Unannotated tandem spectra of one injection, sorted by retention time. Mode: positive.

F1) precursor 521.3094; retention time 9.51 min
mz	abundance
103.0391	43
149.0439	185
149.0986	54
167.0572	119
170.0571	93
190.9992	81
199.0608	40
207.0306	48
223.0672	244
224.0673	70
225.0457	154
226.0436	102
228.0217	55
250.2596	75
264.1355	38
265.0296	49
268.2978	46
281.0542	121
289.2148	46
297.0901	53
299.0646	288
300.0637	223
301.0598	86
316.1436	49
321.1707	70
344.9759	90
476.4143	61
521.3094	999

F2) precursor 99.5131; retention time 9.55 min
mz	abundance
78.9988	83
88.0049	313
97.0105	999

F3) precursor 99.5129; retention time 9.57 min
mz	abundance
78.9982	115
81.0342	54
82.0644	99
88.0064	314
97.0098	999
98.0086	357

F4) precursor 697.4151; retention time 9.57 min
mz	abundance
79.0556	40
104.0740	27
129.0943	24
135.1030	26
147.8675	27
152.0793	46
152.9998	25
157.1249	36
196.1568	29
197.0785	44
199.0587	61
200.9899	25
209.0143	42
227.8235	25
255.1158	31
271.1200	35
279.0593	28
290.0987	29
311.1765	27
311.2749	28
382.3690	42
399.1006	25
404.2074	27
428.2245	26
680.6223	50
694.4025	36
694.5673	25
697.4142	999

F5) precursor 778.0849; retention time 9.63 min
mz	abundance
108.0862	133
115.0776	134
117.0913	209
123.0757	115
137.1058	114
223.9324	95
225.0424	130
225.9312	111
228.9105	97
233.9848	87
235.9767	81
236.9617	89
243.9442	144
244.9344	151
246.9198	101
299.0659	91
315.9414	114
317.9397	131
345.9791	63
412.3677	75
413.2681	79
429.9572	68
449.9559	76
561.9761	123
693.9949	999
694.9895	160
736.0392	200
778.0945	174

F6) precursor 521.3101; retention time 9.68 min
mz	abundance
98.1087	48
99.0334	49
109.0695	52
111.0785	55
123.1198	51
172.0120	69
185.1543	49
188.9879	48
190.9031	49
191.0031	92
193.0835	52
210.0135	56
223.0639	344
225.0414	252
248.9951	97
265.0159	56
267.0038	48
281.0531	272
287.1228	49
299.0625	349
300.0631	96
301.0593	64
315.1413	51
328.9131	49
415.0491	57
446.0681	52
497.8014	52
521.3078	999

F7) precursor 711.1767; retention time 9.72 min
mz	abundance
81.0318	129
87.0455	228
99.0811	473
101.0968	271
108.0863	659
115.0752	549
117.0919	999
137.1060	184
157.1264	248
166.1272	131
175.1351	450
186.1280	210
195.1498	247
195.8056	167
204.1607	82
214.1438	81
215.1514	235
233.1787	211
244.1687	168
291.2250	137
429.2786	103
447.2967	121
506.3472	84
563.3816	94
564.3801	80
622.4270	109
679.4644	105
709.5707	73

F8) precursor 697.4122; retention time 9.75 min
mz	abundance
95.0907	30
117.0910	32
121.1019	30
123.0427	91
130.1627	29
132.0733	28
137.1319	33
144.1071	36
152.0790	40
166.1301	44
175.1396	44
183.0982	47
193.0894	61
205.1570	34
225.0423	46
228.9009	40
261.0700	34
271.1511	31
281.1436	34
311.2639	28
315.1736	32
386.1968	36
456.2377	30
511.2463	37
636.9976	36
651.4077	53
694.7415	62
697.4153	999

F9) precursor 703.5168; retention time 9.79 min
mz	abundance
87.0439	295
95.0847	98
97.0653	145
99.0813	157
101.0951	111
108.0879	263
115.0745	177
117.0919	999
137.1019	177
157.1236	113
166.1286	155
168.9798	71
175.1361	349
193.1450	100
213.0090	91
233.1738	224
234.1771	78
254.9831	69
275.9280	74
291.2188	88
425.9707	69
465.9846	86
541.3775	73
579.9865	154
642.4924	86
645.5963	78
694.0777	69
700.4197	113

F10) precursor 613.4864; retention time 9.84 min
mz	abundance
81.0697	77
106.0894	29
123.1186	35
138.1414	21
143.0956	23
157.1042	33
159.1203	38
161.1380	27
163.1474	43
171.1181	28
183.0659	22
188.1438	26
197.0763	27
207.0290	23
225.9911	21
279.2387	32
311.3049	28
356.0776	23
411.3638	999
412.3682	292
413.3688	30
610.3698	191
611.3817	42

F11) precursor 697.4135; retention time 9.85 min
mz	abundance
79.8949	51
89.0616	33
117.0974	33
121.1012	33
133.1012	32
137.0991	38
151.9752	40
155.0726	51
174.1355	39
191.9025	37
209.0107	34
209.8111	47
216.0249	42
225.0522	37
228.0948	54
240.2406	31
241.0501	40
255.1176	42
293.9455	32
313.9353	34
325.1737	35
331.1399	39
359.1927	32
369.3618	57
405.2339	39
417.1695	50
693.4488	48
697.4160	999

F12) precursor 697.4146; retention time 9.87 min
mz	abundance
108.0901	48
109.0997	31
117.0920	38
118.0867	42
123.0838	32
125.0592	38
132.1025	35
135.1062	43
162.0224	34
167.8335	32
177.1665	49
209.0140	43
209.0830	39
211.0262	80
223.0674	36
253.1368	37
260.2715	38
326.9406	46
341.1523	43
403.9698	42
421.1846	40
521.2665	35
529.2773	38
694.4601	44
694.6562	36
694.7271	38
695.3311	66
697.4136	999

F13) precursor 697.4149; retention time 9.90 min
mz	abundance
85.0275	41
130.9968	41
132.0995	38
135.0866	44
140.0519	43
158.0893	46
159.1131	53
169.0883	55
171.0964	53
181.0875	39
182.0061	55
196.0730	65
225.0422	58
287.1249	50
322.8053	45
337.1655	48
350.2084	40
359.1682	50
369.1945	55
406.2310	40
461.3132	39
463.2296	43
523.5412	47
635.3994	39
648.6415	41
651.4161	62
655.4045	39
697.4119	999

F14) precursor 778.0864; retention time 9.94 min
mz	abundance
175.9864	80
183.0042	77
183.9572	59
200.1577	87
214.9527	64
225.9317	149
228.9122	98
244.9621	67
254.9811	64
264.2652	72
271.1115	74
297.9329	74
337.9560	74
350.1673	66
406.1581	61
429.9569	63
439.9989	63
508.2509	63
581.9810	90
593.5469	63
635.9830	67
693.9933	999
695.0048	165
727.1614	67
736.0438	154
737.0479	75
744.5074	77
775.5167	71

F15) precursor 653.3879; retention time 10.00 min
mz	abundance
85.1010	40
117.0888	42
119.0864	68
137.1084	39
139.0729	36
147.0681	61
149.0624	38
157.0545	42
165.0634	38
165.9763	37
172.9770	38
184.1062	37
186.9127	45
189.9787	37
195.0697	46
217.0534	36
220.8439	36
225.0405	37
228.7818	37
245.0829	40
265.2708	95
281.8663	36
321.0654	50
337.1141	49
363.1818	44
402.1269	46
617.4660	39
653.3852	999

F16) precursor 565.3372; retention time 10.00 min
mz	abundance
80.9476	41
101.0642	48
123.0451	33
123.0835	40
125.0244	33
157.1275	45
164.9210	32
173.1017	37
194.9958	45
245.0646	38
252.2706	64
262.2506	36
264.2698	203
265.2715	172
281.2963	39
282.2825	168
299.3033	36
309.3309	51
310.3152	46
353.0777	39
358.2071	38
505.3301	37
528.5164	34
545.5833	32
546.5278	117
547.5254	50
562.6005	43
565.3373	999

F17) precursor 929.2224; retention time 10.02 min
mz	abundance
100.0738	500
129.9405	625
149.0467	472
207.0079	541
225.0533	569
226.0510	832
227.0296	500
278.9764	555
282.0532	999
283.0624	569
285.0166	527
299.0639	750
303.1288	472
304.2010	486
313.8918	555
343.0237	513
345.8676	500
355.0717	500
356.0637	763
357.0160	500
371.0911	750
429.1003	652
430.0856	555
446.1292	527
680.9684	486
785.5052	486
921.1583	500
925.0136	694

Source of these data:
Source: Homo sapiens
Acquired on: maXis
Material: stool
Clinical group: rotavirus vaccine responder
Recent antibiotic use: <1 week
Extract: ethanol extraction
Data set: CMI - UVA Fecal Metabolomics 10.11.2018
